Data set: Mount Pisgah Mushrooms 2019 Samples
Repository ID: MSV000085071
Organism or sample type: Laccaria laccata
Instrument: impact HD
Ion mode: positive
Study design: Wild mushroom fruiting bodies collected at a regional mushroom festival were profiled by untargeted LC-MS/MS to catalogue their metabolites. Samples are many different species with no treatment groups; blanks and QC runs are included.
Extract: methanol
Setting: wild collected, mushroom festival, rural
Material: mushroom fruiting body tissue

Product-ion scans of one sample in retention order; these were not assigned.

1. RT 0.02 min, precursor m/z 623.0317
289.930  4, 331.944  9, 351.950  5, 353.947  4, 393.963  17, 395.959  4, 413.972  10, 415.966  14, 455.983  15, 457.976  5, 475.991  17, 477.985  31, 540.003  85, 541.003  9, 558.017  25, 623.032  100

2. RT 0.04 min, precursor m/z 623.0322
289.931  5, 331.943  7, 351.951  6, 353.948  4, 393.963  19, 413.971  9, 415.966  12, 455.982  15, 457.975  4, 475.989  16, 477.985  33, 478.991  4, 540.004  90, 541.008  9, 558.016  33, 623.032  100

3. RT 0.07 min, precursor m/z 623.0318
269.926  4, 287.936  4, 289.931  6, 331.944  9, 351.951  7, 353.945  6, 393.964  16, 413.969  12, 415.965  11, 416.958  4, 455.980  14, 457.977  5, 475.990  15, 477.985  38, 540.004  81, 541.006  8, 558.014  29, 623.032  100

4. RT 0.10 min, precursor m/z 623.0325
269.924  4, 289.934  6, 331.943  10, 351.950  6, 353.946  6, 393.964  18, 395.960  4, 413.970  13, 415.966  12, 455.983  16, 457.977  5, 475.989  19, 477.985  34, 540.004  83, 541.007  10, 558.015  31, 623.032  100

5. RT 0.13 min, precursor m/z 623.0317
289.930  7, 331.944  12, 351.952  6, 393.963  16, 413.970  11, 415.966  13, 455.981  16, 457.977  7, 475.990  20, 477.985  32, 540.005  90, 541.007  10, 558.016  30, 623.031  100

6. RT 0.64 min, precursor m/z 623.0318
269.924  4, 289.931  6, 331.944  11, 351.950  7, 393.963  18, 413.971  10, 415.967  11, 455.983  16, 457.978  5, 475.988  20, 477.985  30, 540.005  82, 541.006  9, 558.014  27, 559.018  4, 623.031  100

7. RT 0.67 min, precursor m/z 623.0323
289.930  7, 290.918  4, 331.943  12, 351.950  6, 353.947  5, 373.957  4, 391.965  4, 393.964  24, 395.959  4, 413.969  10, 415.966  8, 455.982  16, 457.979  6, 475.988  19, 477.987  39, 540.004  96, 541.005  11, 558.014  26, 623.031  100

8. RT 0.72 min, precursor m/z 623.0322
289.929  5, 331.944  9, 351.951  4, 393.964  18, 413.972  14, 415.965  10, 455.982  19, 457.981  6, 475.990  18, 477.986  37, 540.004  94, 541.006  9, 558.015  30, 623.032  100

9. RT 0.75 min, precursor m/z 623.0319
289.932  6, 290.916  4, 329.947  4, 331.944  9, 351.950  8, 373.957  5, 393.963  19, 413.970  14, 415.968  8, 455.982  13, 457.976  5, 475.989  19, 477.985  35, 478.981  6, 540.004  100, 541.008  8, 558.016  31, 623.032  95

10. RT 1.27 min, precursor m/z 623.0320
331.944  9, 351.951  8, 373.956  5, 393.963  19, 413.970  10, 415.967  12, 455.982  15, 457.977  5, 475.990  18, 477.985  30, 540.005  100, 541.007  11, 558.015  31, 623.033  97

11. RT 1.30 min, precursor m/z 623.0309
289.930  5, 331.944  10, 351.951  5, 353.946  5, 373.954  5, 393.963  15, 413.972  11, 415.965  9, 455.981  18, 457.979  5, 475.988  16, 477.985  25, 540.005  78, 541.008  8, 558.014  24, 623.031  100

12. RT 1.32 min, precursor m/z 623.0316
269.925  5, 331.943  9, 351.953  5, 393.962  18, 395.960  4, 413.972  8, 415.966  10, 455.982  16, 457.979  5, 475.989  19, 477.985  30, 540.003  77, 541.007  7, 558.016  31, 623.032  100

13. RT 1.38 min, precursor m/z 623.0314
269.925  4, 289.931  5, 331.944  10, 351.949  7, 353.947  5, 393.962  20, 413.972  12, 415.967  12, 455.983  16, 457.980  5, 475.991  17, 477.986  32, 540.003  87, 541.007  7, 558.012  27, 623.032  100

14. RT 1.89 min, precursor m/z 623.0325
269.923  4, 289.930  4, 331.946  8, 351.950  8, 393.963  16, 413.970  10, 415.964  10, 455.982  17, 457.981  5, 475.990  20, 477.986  27, 540.004  82, 541.006  8, 558.016  21, 623.032  100

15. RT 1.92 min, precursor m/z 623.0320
289.932  5, 329.945  4, 331.944  8, 351.953  7, 373.958  4, 393.965  18, 413.971  12, 415.966  10, 455.982  15, 457.979  5, 475.990  19, 477.985  37, 478.982  5, 540.004  86, 541.006  8, 558.014  29, 623.032  100

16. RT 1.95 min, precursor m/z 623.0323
267.930  4, 289.932  5, 331.943  9, 351.952  7, 393.964  18, 413.971  11, 415.968  11, 455.983  12, 475.988  21, 477.986  30, 540.004  83, 541.008  8, 558.016  36, 602.028  4, 623.031  100

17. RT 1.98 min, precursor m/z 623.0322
329.946  4, 331.943  9, 333.939  4, 351.954  6, 353.948  4, 393.963  16, 413.969  11, 415.967  12, 455.982  16, 457.982  4, 475.989  20, 477.986  32, 478.980  4, 540.004  90, 541.004  9, 558.017  28, 559.019  4, 623.032  100

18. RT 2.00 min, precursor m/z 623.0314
289.929  7, 331.943  12, 351.951  7, 393.963  17, 413.970  12, 415.966  9, 455.983  17, 457.978  7, 475.991  24, 477.985  36, 540.004  81, 541.008  7, 558.014  23, 623.031  100

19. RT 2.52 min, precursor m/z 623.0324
289.932  6, 290.916  4, 291.927  4, 331.944  12, 351.951  7, 393.964  18, 413.971  11, 415.967  12, 455.981  15, 457.980  4, 475.991  20, 477.986  35, 540.004  79, 541.008  9, 558.015  26, 623.032  100

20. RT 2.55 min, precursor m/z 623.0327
289.932  4, 331.945  10, 351.953  8, 393.964  20, 413.971  10, 415.966  12, 455.985  13, 457.980  4, 475.990  19, 477.985  33, 540.004  93, 541.008  9, 558.015  30, 623.032  100

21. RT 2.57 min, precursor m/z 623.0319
289.930  4, 290.914  5, 331.942  9, 351.952  5, 353.947  4, 393.964  18, 395.963  4, 413.968  12, 415.965  9, 455.981  14, 457.975  5, 475.991  18, 477.985  31, 540.003  87, 541.005  10, 558.014  28, 623.032  100

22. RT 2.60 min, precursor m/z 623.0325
289.931  5, 331.944  7, 351.953  7, 353.949  4, 393.965  17, 395.963  6, 413.970  8, 415.965  11, 455.984  14, 457.980  4, 475.989  18, 477.984  36, 540.004  88, 541.008  8, 558.016  29, 623.032  100

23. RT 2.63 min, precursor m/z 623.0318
289.928  5, 290.917  4, 331.944  10, 351.950  9, 353.945  5, 373.958  5, 393.964  19, 413.970  11, 415.965  11, 455.983  18, 457.979  5, 475.990  18, 477.987  31, 478.986  6, 540.005  88, 541.004  9, 558.015  28, 559.021  4, 623.032  100

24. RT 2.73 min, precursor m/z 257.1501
91.022  2, 98.958  3, 122.033  3, 133.028  2, 133.080  2, 134.034  5, 145.043  3, 146.036  12, 147.045  3, 158.040  4, 159.047  13, 160.047  13, 167.050  2, 170.042  5, 171.048  9, 171.088  3, 172.054  12, 173.058  4, 175.066  22, 179.066  2, 181.069  9, 182.079  3, 184.055  18, 185.063  8, 186.072  7, 186.108  7, 188.074  4, 196.095  3, 197.068  4, 198.072  16, 199.081  26, 200.086  3, 201.085  3, 212.089  7, 214.106  100, 215.107  10

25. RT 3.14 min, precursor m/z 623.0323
289.933  6, 331.943  9, 351.953  7, 393.965  17, 413.973  12, 415.965  10, 455.983  14, 457.979  6, 475.990  17, 477.984  34, 478.986  4, 540.004  79, 541.007  12, 558.016  22, 623.032  100

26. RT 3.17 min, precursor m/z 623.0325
289.933  6, 290.913  4, 331.943  11, 351.952  9, 393.963  17, 413.971  9, 415.967  11, 455.983  17, 457.980  4, 475.989  16, 477.986  28, 540.003  83, 541.007  9, 558.014  30, 623.031  100

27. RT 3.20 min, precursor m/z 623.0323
289.929  5, 290.917  4, 331.944  8, 333.938  4, 351.954  6, 393.963  18, 413.968  11, 415.966  12, 455.981  13, 457.980  4, 475.990  17, 477.984  33, 540.003  87, 541.007  11, 558.014  27, 623.030  100

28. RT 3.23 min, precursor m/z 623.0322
289.930  7, 291.929  4, 331.946  10, 333.937  5, 351.949  8, 393.964  18, 395.958  5, 413.971  14, 415.966  10, 455.982  17, 457.980  4, 475.989  21, 477.985  35, 540.004  97, 541.006  10, 558.015  27, 623.032  100

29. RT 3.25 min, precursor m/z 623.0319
289.931  7, 290.921  4, 331.945  10, 351.952  6, 393.964  17, 395.960  4, 413.969  11, 415.967  11, 455.982  14, 457.979  4, 475.991  18, 477.987  33, 540.005  86, 541.009  8, 558.015  33, 623.033  100

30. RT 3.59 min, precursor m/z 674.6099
112.086  5, 232.190  10, 261.214  6, 287.236  9, 301.256  21, 329.285  33, 330.291  15, 601.527  6, 670.575  5, 672.589  9, 674.612  100

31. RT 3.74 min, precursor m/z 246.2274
70.033  3, 88.047  13, 102.063  3, 106.059  12, 107.062  2, 156.964  2, 184.185  1, 202.197  4, 228.215  18, 244.184  3, 246.227  100

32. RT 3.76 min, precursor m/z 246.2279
70.034  9, 88.047  12, 102.063  5, 105.017  1, 106.060  15, 107.059  2, 145.040  1, 184.188  3, 198.967  1, 202.197  4, 203.127  1, 210.926  1, 228.217  27, 229.221  2, 246.228  100

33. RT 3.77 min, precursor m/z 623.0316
125.966  4, 289.930  5, 329.948  4, 331.944  7, 351.953  7, 393.963  14, 413.971  11, 415.966  10, 455.982  18, 457.977  6, 475.990  17, 477.986  34, 540.004  86, 541.006  10, 558.016  24, 623.032  100

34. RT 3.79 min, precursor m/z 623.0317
125.968  4, 269.925  5, 289.930  6, 290.918  5, 291.927  4, 331.945  9, 333.942  4, 351.952  6, 353.949  4, 373.955  5, 393.963  18, 413.971  12, 415.967  15, 455.982  14, 457.981  7, 475.989  20, 477.987  36, 540.004  100, 541.009  8, 558.016  28, 623.032  96

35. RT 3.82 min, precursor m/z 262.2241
71.055  2, 74.028  2, 88.046  39, 118.061  11, 122.055  5, 130.977  2, 200.184  3, 214.199  100, 215.201  11, 244.211  4, 262.224  29

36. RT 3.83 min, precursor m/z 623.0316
289.930  5, 290.914  5, 331.946  10, 333.939  5, 351.951  6, 353.948  6, 393.962  19, 413.968  11, 415.966  10, 455.982  15, 457.979  7, 475.989  15, 477.986  35, 540.003  86, 541.006  11, 558.015  29, 623.031  100

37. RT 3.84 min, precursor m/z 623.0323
269.924  5, 287.934  4, 289.930  7, 329.949  5, 331.941  9, 351.951  7, 353.946  4, 393.962  18, 395.956  4, 413.970  12, 415.968  13, 455.983  22, 457.977  6, 475.988  19, 477.985  40, 478.984  5, 540.005  99, 541.008  9, 558.014  31, 559.020  5, 623.032  100

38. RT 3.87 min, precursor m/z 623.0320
125.966  5, 269.924  5, 289.931  6, 290.915  4, 291.929  4, 329.949  4, 331.944  8, 351.952  7, 352.937  4, 353.947  5, 373.956  4, 393.963  21, 413.970  12, 415.967  14, 455.983  20, 457.978  5, 475.990  20, 477.984  37, 478.983  5, 540.003  87, 541.008  9, 558.015  32, 623.032  100

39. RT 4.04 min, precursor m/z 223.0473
84.050  13, 91.025  9, 95.056  8, 98.947  8, 105.040  7, 151.114  8, 154.980  9, 159.102  8, 169.012  8, 177.132  8, 190.984  57, 194.976  13, 207.016  100, 208.994  56, 209.993  12, 210.988  14

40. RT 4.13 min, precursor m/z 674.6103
112.086  8, 134.980  9, 232.191  26, 287.239  10, 301.249  22, 302.258  8, 329.286  67, 330.299  9, 349.223  5, 385.331  5, 394.067  6, 601.520  5, 672.605  9, 674.612  100
